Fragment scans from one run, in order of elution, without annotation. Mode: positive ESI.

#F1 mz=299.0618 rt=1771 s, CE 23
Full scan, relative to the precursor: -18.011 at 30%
(299.0607, 100)|(281.0504, 82)|(157.9296, 66)|(194.9975, 58)|(74.0034, 49)

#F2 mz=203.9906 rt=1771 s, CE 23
(203.9904, 100)|(87.9819, 16)|(175.9950, 14)|(117.0880, 13)|(50.9280, 13)|(155.1513, 12)|(118.9689, 12)

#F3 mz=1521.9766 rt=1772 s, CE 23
(1521.9727, 100)|(1236.5581, 18)|(826.4037, 16)|(458.9871, 15)|(1176.8051, 15)|(273.2056, 15)|(1425.6736, 15)|(1366.3188, 14)|(364.1977, 14)|(170.6692, 14)|(222.0580, 14)|(176.7054, 14)|(220.9194, 13)|(268.9875, 13)|(248.4119, 13)|(208.6392, 12)

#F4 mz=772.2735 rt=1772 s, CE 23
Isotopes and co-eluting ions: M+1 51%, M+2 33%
(631.0561, 100)|(300.7280, 99)|(337.3207, 98)|(234.1193, 94)

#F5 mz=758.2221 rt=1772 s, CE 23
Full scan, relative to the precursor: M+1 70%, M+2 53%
(299.0618, 100)|(429.0886, 59)|(503.1075, 52)|(415.0362, 41)|(359.0287, 40)|(355.0699, 36)|(281.0508, 23)|(239.0952, 20)|(221.0842, 16)|(167.0558, 12)|(225.0435, 10)|(758.2212, 10)|(149.0450, 8)|(430.0882, 6)|(341.0184, 6)|(475.0024, 5)|(295.1040, 5)|(637.8412, 4)|(108.0560, 4)|(486.8977, 4)|(669.6633, 3)|(215.9762, 3)|(242.1555, 3)|(347.9673, 3)|(344.9785, 3)|(93.0427, 3)

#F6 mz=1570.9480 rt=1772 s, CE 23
(189.0922, 100)|(1137.6594, 98)|(977.2728, 96)|(360.8412, 95)|(235.8513, 95)|(169.8421, 87)|(275.1106, 87)|(201.8700, 85)|(269.9628, 82)

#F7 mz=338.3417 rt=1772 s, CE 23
(338.3418, 100)|(217.0065, 20)|(185.8453, 17)|(165.9200, 17)

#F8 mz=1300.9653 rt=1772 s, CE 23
(521.9134, 100)|(823.4539, 98)|(523.9774, 96)|(1209.7917, 95)|(449.3804, 89)|(697.5559, 88)

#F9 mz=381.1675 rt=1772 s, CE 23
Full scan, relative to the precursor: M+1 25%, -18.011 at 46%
(381.1670, 100)|(142.0249, 7)|(342.1532, 7)|(186.8540, 7)|(140.1090, 5)

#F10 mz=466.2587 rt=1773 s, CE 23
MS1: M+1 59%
(203.8575, 100)|(166.0689, 98)|(153.1361, 91)|(379.9115, 76)

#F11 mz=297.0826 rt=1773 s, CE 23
(51.9521, 100)|(195.9329, 97)|(125.8498, 86)

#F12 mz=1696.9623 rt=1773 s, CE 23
(464.6653, 100)|(1390.8008, 95)|(1102.0682, 91)|(838.8080, 87)|(491.1833, 83)|(1425.2140, 82)|(155.6394, 80)

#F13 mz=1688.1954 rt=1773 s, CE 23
(859.3871, 100)|(1128.8735, 96)|(1525.0703, 93)|(1448.3052, 91)|(1125.5208, 91)|(1105.4604, 90)|(577.8171, 81)|(609.6902, 80)

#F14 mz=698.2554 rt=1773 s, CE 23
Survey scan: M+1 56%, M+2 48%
(295.1031, 100)|(239.0954, 86)|(369.1221, 72)|(299.0618, 37)|(221.0844, 35)|(236.0289, 34)|(596.7850, 30)|(533.9932, 28)|(333.9988, 28)|(97.8967, 27)

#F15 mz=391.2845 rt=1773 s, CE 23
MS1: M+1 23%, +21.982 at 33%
(202.0888, 100)|(244.8385, 62)|(144.1812, 51)|(203.0709, 48)

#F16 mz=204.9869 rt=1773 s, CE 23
(204.9869, 100)|(203.2081, 9)|(52.0627, 8)|(71.0960, 8)|(119.9190, 8)|(174.0827, 7)|(48.9344, 7)

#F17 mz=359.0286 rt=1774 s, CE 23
(54.0213, 100)|(295.1423, 89)|(299.7453, 84)|(195.9319, 83)|(112.1192, 79)|(78.9933, 79)

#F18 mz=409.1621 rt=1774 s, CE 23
(409.1628, 100)|(70.2027, 37)|(164.3509, 31)|(131.1709, 31)|(59.1362, 28)|(50.5811, 27)|(53.6948, 26)

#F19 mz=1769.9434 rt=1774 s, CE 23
(1593.2208, 100)|(186.5491, 81)|(1047.5537, 75)|(1355.4026, 75)|(313.2000, 73)|(276.9779, 71)|(411.0193, 65)|(193.5703, 65)|(451.5603, 64)

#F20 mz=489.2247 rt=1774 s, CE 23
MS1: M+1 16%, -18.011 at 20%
(489.2251, 100)|(418.9962, 7)|(226.2446, 6)|(400.9858, 6)|(90.9007, 6)

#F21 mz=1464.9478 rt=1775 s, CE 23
(1158.7745, 100)|(711.6804, 87)|(1111.6993, 87)|(260.2573, 85)|(686.2457, 80)|(284.1117, 78)|(319.2434, 77)|(414.8973, 76)|(502.3152, 74)

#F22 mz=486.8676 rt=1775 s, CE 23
(79.0723, 100)|(232.7319, 85)|(285.8554, 83)|(478.4672, 77)|(256.1278, 72)

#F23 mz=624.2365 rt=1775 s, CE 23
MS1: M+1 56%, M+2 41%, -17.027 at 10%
(295.1049, 100)|(435.2398, 84)|(282.6935, 80)|(378.2307, 78)|(498.9406, 77)|(239.0946, 77)

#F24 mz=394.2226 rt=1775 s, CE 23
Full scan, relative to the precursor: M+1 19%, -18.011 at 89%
(259.1087, 100)|(323.9851, 86)|(143.0766, 86)|(52.0807, 85)|(278.2890, 84)|(293.9753, 83)|(107.9855, 78)

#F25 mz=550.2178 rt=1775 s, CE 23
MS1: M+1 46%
(123.9296, 100)|(463.4044, 98)|(139.1726, 89)|(188.2095, 88)|(547.7417, 86)

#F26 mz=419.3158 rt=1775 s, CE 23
(282.9056, 100)|(375.2319, 96)|(90.1176, 94)|(350.8921, 91)|(182.0291, 90)|(153.1724, 89)|(269.8291, 78)|(57.9611, 75)

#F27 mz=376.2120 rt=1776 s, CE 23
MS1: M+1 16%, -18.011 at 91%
(101.8489, 100)|(300.9570, 98)|(291.7458, 94)|(50.9175, 79)

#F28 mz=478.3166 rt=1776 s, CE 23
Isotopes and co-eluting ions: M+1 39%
(273.1056, 100)|(433.7862, 96)|(337.1166, 94)|(346.1029, 92)|(444.1251, 90)|(55.0581, 89)|(263.0165, 85)|(66.0568, 80)|(132.9803, 78)|(91.0117, 77)

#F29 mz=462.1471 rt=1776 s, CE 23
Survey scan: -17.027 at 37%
(123.1278, 100)|(68.0666, 96)|(68.8992, 92)|(439.8465, 90)

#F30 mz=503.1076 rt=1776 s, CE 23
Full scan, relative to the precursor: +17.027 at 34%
(299.0619, 100)|(415.0374, 68)|(167.0554, 36)|(344.9765, 28)|(281.0512, 26)|(132.9317, 22)|(290.2372, 22)|(110.9916, 19)|(162.8658, 18)|(102.1413, 18)|(64.0309, 18)|(92.9141, 17)|(140.0739, 17)|(56.0429, 17)|(56.9857, 17)

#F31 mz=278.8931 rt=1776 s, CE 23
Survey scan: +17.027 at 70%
(80.9480, 100)|(215.2303, 97)|(84.8787, 80)

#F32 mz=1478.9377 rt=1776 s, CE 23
(639.9053, 100)|(327.3214, 65)|(510.8900, 64)|(506.8899, 64)|(627.7783, 63)

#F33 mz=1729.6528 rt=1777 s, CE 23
(1045.6772, 100)|(1541.0847, 97)|(835.8856, 89)|(711.1002, 89)|(906.5751, 83)|(606.4661, 82)|(195.2515, 81)|(228.9325, 78)|(193.5444, 76)|(205.2389, 73)

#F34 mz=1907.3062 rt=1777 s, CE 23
(1695.4863, 100)|(499.2554, 92)|(1226.3749, 90)|(1149.9849, 86)|(958.6995, 82)|(177.6779, 80)|(386.6954, 79)|(171.6590, 78)|(261.2866, 76)|(162.8927, 75)|(163.1058, 74)

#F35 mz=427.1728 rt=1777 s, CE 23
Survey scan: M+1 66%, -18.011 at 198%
(427.1722, 100)|(373.7167, 26)|(420.1087, 25)|(346.0181, 24)|(141.0349, 23)|(256.8926, 19)|(375.0508, 19)

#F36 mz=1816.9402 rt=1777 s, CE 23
(299.1739, 100)|(612.4612, 79)|(787.7461, 76)|(235.1856, 75)|(1032.6512, 73)|(395.3860, 72)|(1216.9215, 71)|(467.3732, 70)|(171.9524, 70)

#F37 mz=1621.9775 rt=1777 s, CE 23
(1621.9714, 100)|(1376.2897, 30)|(367.6241, 28)|(706.2418, 27)|(1015.8245, 26)|(542.8275, 25)|(220.7886, 24)|(367.7361, 24)|(459.2163, 23)|(439.0611, 23)|(439.1046, 22)

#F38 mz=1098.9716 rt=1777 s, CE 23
(399.4957, 100)|(274.6022, 99)|(331.6078, 97)|(132.1754, 96)|(136.3997, 95)|(261.3648, 89)

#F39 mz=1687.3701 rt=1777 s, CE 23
(459.6807, 100)|(392.7851, 98)|(473.0865, 92)|(166.3304, 89)|(947.4818, 89)|(157.5953, 86)|(235.2488, 85)|(252.0359, 84)

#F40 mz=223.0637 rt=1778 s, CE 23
(223.0633, 100)|(106.8939, 10)

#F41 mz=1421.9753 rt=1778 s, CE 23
(1421.9812, 100)|(1380.0127, 16)|(186.8701, 15)|(534.4716, 15)|(602.1445, 15)|(716.8454, 14)|(802.9888, 14)|(730.8188, 13)|(711.6458, 13)|(179.8547, 13)|(506.3212, 12)|(183.2355, 12)

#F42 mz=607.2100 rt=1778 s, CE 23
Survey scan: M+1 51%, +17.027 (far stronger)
(350.1671, 100)|(70.0313, 98)|(103.8594, 90)|(116.3082, 88)|(133.5946, 87)

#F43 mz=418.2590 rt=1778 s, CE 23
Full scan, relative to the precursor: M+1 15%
(114.9665, 100)|(350.8926, 100)|(54.9599, 92)|(217.2021, 91)|(292.9211, 89)

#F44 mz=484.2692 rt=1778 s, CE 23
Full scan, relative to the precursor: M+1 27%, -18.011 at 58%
(484.2742, 100)|(79.7137, 48)|(135.3214, 47)|(228.3237, 45)|(87.3941, 44)|(59.6498, 44)|(51.5158, 43)|(169.3732, 42)|(53.2466, 38)

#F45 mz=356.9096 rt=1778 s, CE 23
(104.1277, 100)|(278.7316, 92)|(74.9210, 85)|(252.9924, 82)

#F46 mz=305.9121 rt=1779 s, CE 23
(210.6452, 100)|(159.7433, 94)|(68.6443, 93)|(72.6163, 92)|(61.0369, 91)|(68.4071, 91)|(175.1418, 91)|(115.6469, 90)|(90.9663, 87)|(91.5822, 83)|(64.7412, 82)|(61.1950, 81)

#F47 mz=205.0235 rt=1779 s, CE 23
(205.0234, 100)|(88.9782, 15)|(76.8795, 9)|(76.0518, 8)

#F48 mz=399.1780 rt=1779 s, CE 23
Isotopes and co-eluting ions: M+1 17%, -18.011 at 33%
(399.1776, 100)|(188.3735, 2)|(111.5430, 2)|(160.5014, 2)|(235.4327, 2)|(283.9239, 2)|(69.7293, 2)

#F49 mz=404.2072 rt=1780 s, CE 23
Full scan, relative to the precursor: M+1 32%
(219.2669, 100)|(76.9583, 85)|(158.8435, 82)|(332.0206, 78)|(50.0606, 77)|(85.0719, 73)

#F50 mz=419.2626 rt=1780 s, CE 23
(202.0656, 100)|(237.0784, 88)|(72.7639, 61)|(85.0828, 58)|(203.4903, 56)|(152.6001, 55)|(78.5892, 55)

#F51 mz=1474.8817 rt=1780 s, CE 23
(908.1248, 100)|(451.7665, 95)|(992.1260, 85)|(451.4812, 82)

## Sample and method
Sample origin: Homo sapiens
Mass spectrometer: Thermo Orbitrap Exploris 240
Sample: treatment: mock infection; strain: HFF-hTERT fibroblasts; material: cultured fibroblast cells; time: 48 hours post infection; chromatography: Reversed phase; Phenomenex Kinetex C18 (100 x 2.1mm,2.6um); infection status: Uninfected
Project: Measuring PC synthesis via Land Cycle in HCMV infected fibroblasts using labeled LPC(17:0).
